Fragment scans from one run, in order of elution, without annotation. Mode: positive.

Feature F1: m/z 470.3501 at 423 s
{"peaks": [[89.0617, 70], [102.0658, 48], [166.0880, 29], [177.1156, 34], [188.1040, 29], [230.1526, 30], [283.1729, 40], [370.7369, 53], [373.2084, 46], [373.7113, 41], [461.8394, 100], [462.3314, 46], [464.3155, 43], [470.3471, 33]]}

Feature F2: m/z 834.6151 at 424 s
{"peaks": [[90.0575, 12], [111.1178, 13], [133.0855, 15], [139.8529, 10], [177.1108, 15], [183.2112, 12], [216.9511, 13], [245.1149, 12], [309.1888, 15], [315.3031, 12], [487.2943, 14], [741.7812, 11], [831.5169, 20], [834.6141, 100]]}

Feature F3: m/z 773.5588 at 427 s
{"peaks": [[89.0642, 56], [113.1316, 49], [145.0991, 100], [173.0930, 52], [177.1169, 94], [227.2575, 55], [271.2780, 52], [353.2266, 50], [376.1576, 50], [436.3099, 68], [509.4065, 57], [707.5023, 52], [757.5162, 50], [773.5665, 98]]}

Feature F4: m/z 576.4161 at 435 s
{"peaks": [[109.1124, 24], [111.0417, 21], [168.1053, 19], [187.1510, 19], [209.1115, 18], [258.1407, 18], [307.2692, 19], [349.2477, 19], [363.2464, 19], [397.3480, 49], [398.3445, 19], [421.2690, 18], [574.4634, 18], [576.4113, 100]]}

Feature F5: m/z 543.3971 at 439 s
{"peaks": [[89.0594, 63], [102.0657, 46], [133.0863, 100], [144.0782, 55], [155.1004, 42], [177.1107, 85], [197.2256, 40], [232.1329, 37], [436.7721, 37], [534.8861, 89], [535.3897, 58], [535.8877, 35], [537.3593, 59], [543.3976, 80]]}

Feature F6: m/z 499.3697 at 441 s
{"peaks": [[89.0589, 40], [133.0836, 100], [177.1102, 76], [221.1376, 34], [243.1486, 36], [285.2814, 47], [384.2322, 92], [392.7505, 34], [490.8531, 43], [491.3515, 70], [491.8550, 44], [493.3294, 70], [493.8273, 48], [499.3661, 38]]}

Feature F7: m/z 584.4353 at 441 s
{"peaks": [[133.0906, 40], [140.0668, 37], [152.0972, 35], [155.1798, 32], [175.0313, 32], [205.1090, 34], [263.0892, 43], [275.2408, 36], [326.8739, 32], [366.9193, 33], [469.3732, 37], [567.4481, 34], [582.3135, 39], [584.4359, 100]]}

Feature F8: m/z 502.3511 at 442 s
{"peaks": [[89.0598, 100], [125.0356, 35], [133.0869, 98], [166.0956, 36], [177.1111, 57], [210.1171, 42], [232.1283, 51], [233.0903, 43], [295.6890, 35], [393.2564, 45], [482.3346, 35], [493.8318, 50], [494.3450, 35], [494.8384, 36]]}

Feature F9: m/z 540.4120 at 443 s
{"peaks": [[133.0832, 61], [173.0224, 39], [187.1073, 33], [283.2665, 33], [301.2113, 33], [349.2660, 50], [367.2619, 43], [376.0727, 43], [507.1206, 37], [510.9150, 43], [523.3785, 32], [526.9867, 35], [538.3790, 38], [540.4146, 100]]}

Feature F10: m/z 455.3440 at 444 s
{"peaks": [[89.0600, 45], [133.0854, 65], [166.0907, 49], [177.1131, 79], [188.1039, 45], [210.1166, 42], [340.7062, 41], [348.7226, 39], [351.1970, 65], [446.8310, 100], [447.3255, 61], [447.8390, 48], [448.3294, 42], [449.3141, 86]]}

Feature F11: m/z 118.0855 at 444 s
{"peaks": [[117.1589, 33], [118.0341, 31], [118.0870, 100], [118.2632, 16]]}

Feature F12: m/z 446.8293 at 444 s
{"peaks": [[89.0626, 67], [117.0900, 54], [133.0928, 53], [168.1102, 56], [177.1133, 84], [199.1230, 49], [221.1422, 100], [286.2149, 50], [298.9452, 47], [311.2903, 67], [311.3123, 47], [340.7107, 54], [341.1255, 45], [353.2076, 46]]}

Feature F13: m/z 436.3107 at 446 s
{"peaks": [[89.0605, 70], [99.1174, 30], [109.1041, 33], [124.0794, 30], [133.0867, 72], [139.1602, 37], [144.0712, 32], [177.1110, 70], [232.1305, 32], [308.2316, 31], [329.1834, 86], [330.2395, 37], [399.3248, 42], [427.2976, 100]]}

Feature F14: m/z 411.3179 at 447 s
{"peaks": [[99.1170, 24], [144.0784, 26], [177.1163, 24], [187.8833, 23], [188.1041, 23], [197.1031, 23], [221.1379, 26], [230.1528, 24], [243.1456, 24], [296.1818, 100], [307.6666, 23], [311.2897, 25], [403.2939, 23], [405.7734, 27]]}

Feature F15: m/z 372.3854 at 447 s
{"peaks": [[97.1007, 74], [133.0907, 75], [168.0692, 64], [217.1327, 76], [279.7013, 100], [324.3272, 59], [324.3706, 60], [325.3771, 59], [336.3768, 55], [340.2307, 61], [354.3772, 87], [355.3559, 62], [356.3647, 62], [369.9377, 56]]}

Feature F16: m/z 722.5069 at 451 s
{"peaks": [[161.0588, 76], [198.9995, 65], [200.1566, 64], [275.2206, 58], [305.8590, 67], [308.0707, 67], [343.1993, 60], [401.2853, 61], [415.2715, 68], [467.3076, 63], [483.3564, 62], [589.4149, 56], [621.0795, 64], [722.5002, 100]]}

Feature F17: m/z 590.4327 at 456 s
{"peaks": [[117.0880, 40], [131.0665, 41], [137.0972, 44], [163.1422, 45], [183.0912, 40], [249.9189, 34], [315.1528, 43], [441.2697, 46], [453.3531, 36], [471.3827, 37], [480.7995, 69], [555.4410, 36], [585.9142, 100], [590.4357, 68]]}

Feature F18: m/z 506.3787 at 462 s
{"peaks": [[87.0476, 35], [91.0773, 37], [129.0622, 36], [133.0909, 100], [221.1401, 34], [243.1487, 35], [254.1421, 50], [265.1662, 37], [392.7477, 77], [395.7263, 42], [489.8473, 57], [497.8591, 53], [498.8571, 47], [500.3510, 52]]}

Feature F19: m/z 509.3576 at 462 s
{"peaks": [[134.0925, 52], [210.1217, 54], [211.1171, 48], [211.1373, 58], [232.1324, 52], [252.1646, 50], [256.1197, 63], [311.1529, 46], [384.7581, 52], [392.7478, 57], [478.3267, 55], [481.2616, 57], [500.3372, 100], [501.3403, 48]]}

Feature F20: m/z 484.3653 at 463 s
{"peaks": [[90.0670, 40], [133.0849, 94], [146.0946, 44], [177.1110, 88], [271.2155, 38], [334.7672, 39], [362.2143, 66], [362.7237, 40], [363.2161, 40], [371.7370, 41], [438.8676, 41], [455.8665, 49], [476.5284, 40], [478.3255, 100]]}

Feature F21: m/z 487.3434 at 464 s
{"peaks": [[107.9650, 51], [177.1131, 85], [221.1362, 60], [254.1447, 65], [300.3015, 50], [330.1855, 50], [337.7455, 50], [353.9819, 54], [362.2242, 68], [371.8750, 51], [373.2156, 100], [451.4292, 53], [471.8230, 53], [476.3433, 68]]}

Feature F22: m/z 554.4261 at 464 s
{"peaks": [[83.0240, 47], [89.0529, 44], [106.0853, 40], [142.9615, 43], [155.1056, 43], [271.2679, 49], [273.2722, 43], [293.2025, 40], [302.8112, 55], [398.0352, 48], [428.2216, 43], [511.4099, 47], [537.4495, 80], [554.4256, 100]]}

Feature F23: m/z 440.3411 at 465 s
{"peaks": [[89.0592, 61], [133.0853, 100], [166.0927, 40], [177.1134, 98], [299.2927, 51], [318.1937, 45], [319.1967, 41], [319.7073, 39], [329.1846, 64], [329.6833, 39], [388.2284, 39], [415.2588, 70], [431.8326, 61], [432.3198, 90]]}

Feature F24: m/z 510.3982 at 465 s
{"peaks": [[132.9920, 37], [159.1247, 33], [179.1316, 47], [256.8072, 35], [306.0297, 37], [306.8928, 35], [310.2312, 33], [422.3385, 34], [431.2668, 52], [443.8875, 37], [449.3321, 33], [465.3859, 93], [493.4042, 69], [510.3975, 100]]}

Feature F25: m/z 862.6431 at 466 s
{"peaks": [[89.0595, 10], [117.0897, 16], [133.0853, 15], [175.0918, 8], [176.0981, 7], [177.1103, 27], [201.1171, 7], [299.3512, 7], [343.3176, 10], [346.8443, 9], [400.7245, 7], [601.1873, 8], [724.4010, 7], [862.6428, 100]]}

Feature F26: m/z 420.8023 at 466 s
{"peaks": [[89.0560, 63], [90.9748, 41], [133.0849, 100], [156.0278, 53], [166.0884, 52], [177.1164, 76], [188.1012, 45], [296.1777, 48], [307.1730, 41], [375.3445, 43], [401.7997, 44], [405.3572, 49], [412.2839, 43], [412.7941, 72]]}

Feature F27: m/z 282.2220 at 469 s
{"peaks": [[109.9425, 7], [133.0906, 11], [134.0970, 8], [139.1438, 8], [168.0305, 7], [210.1285, 15], [211.1315, 7], [221.1378, 7], [243.2138, 11], [244.8441, 7], [250.7712, 6], [263.8831, 8], [278.8209, 8], [282.2212, 100]]}

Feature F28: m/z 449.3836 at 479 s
{"peaks": [[89.0585, 65], [133.0883, 100], [185.1330, 44], [185.8830, 40], [193.9673, 45], [239.1516, 59], [249.1211, 53], [311.2580, 44], [321.2427, 50], [321.8472, 41], [418.3362, 44], [430.3797, 29], [435.3761, 41], [449.3902, 86]]}

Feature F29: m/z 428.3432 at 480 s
{"peaks": [[203.0217, 7], [235.2015, 8], [235.8025, 9], [242.0525, 8], [253.1978, 10], [307.3422, 6], [314.1793, 7], [324.3342, 7], [329.3153, 7], [371.2233, 8], [391.1677, 9], [392.0371, 8], [411.8477, 7], [428.3437, 100]]}

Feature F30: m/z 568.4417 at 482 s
{"peaks": [[178.1166, 42], [202.0937, 40], [204.0342, 51], [266.2619, 43], [277.2198, 55], [283.1796, 41], [313.2251, 45], [335.1854, 56], [413.3094, 42], [419.3247, 42], [485.3721, 38], [491.3573, 53], [545.3945, 38], [568.4374, 100]]}

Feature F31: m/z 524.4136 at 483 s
{"peaks": [[133.0847, 55], [179.0970, 47], [203.1804, 48], [211.9294, 47], [227.9053, 48], [243.1238, 56], [257.2502, 58], [264.8657, 52], [283.1689, 65], [283.2097, 48], [355.2170, 48], [479.3877, 83], [480.4005, 50], [524.4142, 100]]}

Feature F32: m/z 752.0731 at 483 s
{"peaks": [[115.1112, 38], [157.1274, 49], [173.1559, 100], [231.1973, 38], [243.1776, 52], [254.9406, 39], [255.2517, 42], [272.2017, 37], [308.2455, 39], [312.3005, 43], [546.3403, 43], [679.4781, 46], [745.5378, 48], [752.0624, 38]]}

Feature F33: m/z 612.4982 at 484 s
{"peaks": [[82.9461, 86], [140.0668, 63], [189.1169, 73], [213.1205, 62], [327.2227, 70], [371.2195, 59], [409.3422, 71], [428.2996, 73], [431.3618, 66], [529.3946, 100], [545.3398, 86], [545.3934, 60], [546.3735, 75], [612.5027, 94]]}

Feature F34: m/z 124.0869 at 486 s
{"peaks": [[112.1233, 24], [124.0878, 100]]}

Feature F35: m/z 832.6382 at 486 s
{"peaks": [[89.0737, 55], [102.9475, 45], [133.0866, 100], [140.0647, 41], [196.1054, 45], [227.1889, 45], [249.1623, 69], [313.3217, 41], [357.0597, 45], [540.4254, 71], [587.3383, 44], [609.4765, 44], [793.2754, 49], [832.6260, 45]]}

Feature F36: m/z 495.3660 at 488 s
{"peaks": [[87.0403, 8], [133.0884, 8], [134.0856, 11], [173.1534, 9], [205.9842, 9], [213.2281, 9], [221.0729, 10], [242.8451, 11], [381.8354, 8], [434.4395, 10], [475.3706, 9], [477.4196, 9], [484.2932, 10], [495.3650, 100]]}

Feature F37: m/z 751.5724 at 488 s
{"peaks": [[115.1088, 100], [148.9511, 46], [173.1514, 57], [175.1356, 53], [191.1043, 36], [233.1740, 48], [241.1967, 39], [300.2430, 41], [327.7590, 51], [394.2882, 39], [648.3295, 35], [724.4178, 45], [745.0554, 35], [749.5433, 39]]}

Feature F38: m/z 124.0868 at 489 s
{"peaks": [[82.5176, 33], [124.0861, 100]]}

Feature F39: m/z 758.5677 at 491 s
{"peaks": [[118.0969, 28], [132.9897, 27], [179.1263, 22], [205.1034, 24], [245.1460, 25], [275.0858, 22], [301.7224, 26], [388.2481, 25], [415.0169, 25], [754.5390, 49], [756.4335, 22], [756.5143, 51], [757.0382, 35], [758.5581, 100]]}

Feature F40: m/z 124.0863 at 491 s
{"peaks": [[89.9405, 14], [124.0869, 100]]}

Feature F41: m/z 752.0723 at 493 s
{"peaks": [[101.0951, 28], [115.1131, 52], [117.0907, 71], [155.1129, 31], [159.9483, 32], [173.1557, 100], [175.1337, 28], [209.0826, 31], [231.2004, 32], [658.3541, 30], [661.4692, 30], [743.5859, 29], [747.0745, 31], [752.0729, 41]]}

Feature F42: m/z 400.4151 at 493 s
{"peaks": [[103.0542, 47], [117.9608, 48], [138.9655, 60], [202.8967, 49], [233.2239, 59], [264.8365, 64], [308.9544, 44], [338.3730, 100], [352.3863, 71], [353.3983, 68], [356.2593, 66], [382.3970, 90], [383.4020, 43], [398.2929, 46]]}

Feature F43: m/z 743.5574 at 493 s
{"peaks": [[135.1187, 50], [173.1555, 78], [206.1095, 42], [214.1549, 100], [226.9510, 49], [249.1398, 46], [261.7108, 43], [268.9512, 39], [272.1951, 38], [272.8514, 41], [291.2312, 47], [496.7701, 51], [660.4623, 46], [740.5737, 48]]}

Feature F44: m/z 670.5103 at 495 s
{"peaks": [[89.0588, 48], [108.0849, 48], [117.0873, 45], [133.0849, 71], [149.1330, 53], [155.0956, 45], [214.1405, 56], [235.1680, 42], [277.1868, 46], [324.8143, 46], [389.2559, 47], [417.8729, 54], [618.3685, 43], [670.5045, 100]]}

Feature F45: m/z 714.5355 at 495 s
{"peaks": [[175.0760, 80], [188.1040, 78], [221.1910, 92], [228.2116, 98], [283.9061, 78], [379.2215, 98], [387.2734, 83], [424.1586, 85], [481.4229, 82], [514.9675, 100], [527.7997, 90], [631.9678, 93], [662.4466, 100], [663.3218, 78]]}

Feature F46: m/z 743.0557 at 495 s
{"peaks": [[115.1093, 25], [135.0818, 30], [157.1249, 26], [173.1542, 100], [174.8525, 27], [175.1357, 26], [191.1618, 25], [233.1753, 35], [247.1263, 24], [269.7148, 36], [301.2124, 29], [328.2591, 30], [521.3750, 25], [741.1746, 27]]}

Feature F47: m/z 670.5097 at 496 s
{"peaks": [[133.0869, 57], [157.1024, 93], [217.0799, 66], [235.1527, 53], [273.1964, 53], [344.8738, 54], [465.3377, 54], [505.3227, 59], [590.4923, 69], [651.5014, 53], [659.9517, 69], [667.4033, 59], [667.5676, 58], [670.5115, 100]]}

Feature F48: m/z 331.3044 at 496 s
{"peaks": [[79.0195, 54], [116.9697, 47], [125.0290, 47], [127.1115, 59], [131.0891, 47], [145.1039, 43], [149.0646, 46], [149.0990, 45], [156.1843, 71], [162.9060, 49], [284.8178, 41], [313.3307, 35], [314.2956, 54], [331.3082, 100]]}

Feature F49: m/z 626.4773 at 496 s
{"peaks": [[99.0793, 57], [133.0860, 100], [170.9680, 55], [213.2192, 74], [226.9519, 63], [232.1565, 47], [259.1476, 51], [301.0631, 60], [354.2435, 52], [375.3253, 49], [411.3517, 51], [431.1512, 50], [537.7335, 49], [626.4822, 100]]}

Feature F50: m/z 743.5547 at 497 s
{"peaks": [[115.1092, 72], [117.0907, 71], [173.1533, 45], [185.1356, 82], [227.2094, 48], [233.1783, 100], [241.1038, 42], [270.2209, 40], [284.8176, 47], [301.2147, 40], [414.3324, 58], [445.3292, 48], [465.3546, 40], [512.1243, 42]]}

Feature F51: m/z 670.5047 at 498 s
{"peaks": [[127.1428, 34], [133.0951, 34], [205.1089, 34], [214.1141, 32], [226.9548, 40], [232.0897, 33], [249.1429, 42], [293.9379, 34], [300.3045, 44], [303.1603, 35], [313.2636, 40], [576.3608, 34], [651.4604, 33], [670.5101, 100]]}

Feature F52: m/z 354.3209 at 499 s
{"peaks": [[77.0125, 54], [95.0139, 61], [113.0787, 100], [121.0663, 45], [131.0913, 55], [135.0794, 46], [168.0716, 47], [218.9290, 50], [230.9434, 46], [242.8448, 49], [272.7759, 40], [329.8529, 52], [331.3003, 77], [332.3017, 42]]}

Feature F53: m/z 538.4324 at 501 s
{"peaks": [[97.0988, 13], [101.0741, 12], [155.1775, 13], [177.1069, 12], [184.8844, 11], [200.9623, 14], [211.1374, 14], [266.1422, 13], [289.3079, 11], [296.9008, 11], [478.1009, 11], [511.4192, 20], [535.4233, 11], [538.4302, 100]]}

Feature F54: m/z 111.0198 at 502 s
{"peaks": [[87.9981, 78], [92.0513, 49], [99.9103, 60], [106.0096, 36], [109.0253, 96], [109.0565, 25], [111.0188, 100]]}

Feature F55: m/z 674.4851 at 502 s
{"peaks": [[140.0741, 100], [141.0687, 45], [184.8845, 38], [213.1121, 64], [226.9492, 44], [227.1355, 39], [313.2861, 39], [383.2146, 48], [384.7740, 51], [403.3598, 48], [469.3539, 48], [503.7874, 39], [583.4277, 40], [639.4525, 59]]}

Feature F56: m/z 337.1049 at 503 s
{"peaks": [[135.1120, 37], [184.8935, 52], [222.9124, 25], [300.8290, 48], [308.2145, 5], [319.2814, 32], [337.1051, 100]]}

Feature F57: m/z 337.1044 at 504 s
{"peaks": [[80.9504, 20], [127.1498, 42], [157.0528, 43], [268.1079, 20], [337.1049, 100]]}

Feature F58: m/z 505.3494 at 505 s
{"peaks": [[123.1114, 26], [178.8843, 19], [181.9470, 19], [184.8897, 21], [226.9579, 22], [230.7472, 20], [237.8614, 19], [275.1517, 26], [284.0032, 19], [347.7854, 22], [384.3759, 26], [407.1572, 20], [443.3893, 21], [505.3475, 100]]}

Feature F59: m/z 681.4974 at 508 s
{"peaks": [[113.1359, 77], [143.1113, 73], [243.1519, 85], [245.1835, 75], [257.2632, 77], [340.2418, 100], [349.3036, 75], [417.2232, 81], [453.2389, 72], [505.3366, 79], [506.2711, 72], [518.1577, 84], [672.9775, 97], [679.4482, 76]]}

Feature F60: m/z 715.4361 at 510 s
{"peaks": [[140.0679, 16], [223.2033, 14], [228.2088, 16], [233.0798, 35], [255.2298, 15], [257.1039, 16], [329.2549, 14], [395.4418, 15], [416.8052, 18], [459.1947, 17], [460.3046, 15], [527.3240, 34], [528.3339, 15], [715.4339, 100]]}

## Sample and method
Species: Homo sapiens
MS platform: maXis
Method: C18 positive ESI, maXis Q-TOF
Material: skin swab, Foot
Time: week 0.5
Treatment: personal products before study
Clinical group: healthy
Title: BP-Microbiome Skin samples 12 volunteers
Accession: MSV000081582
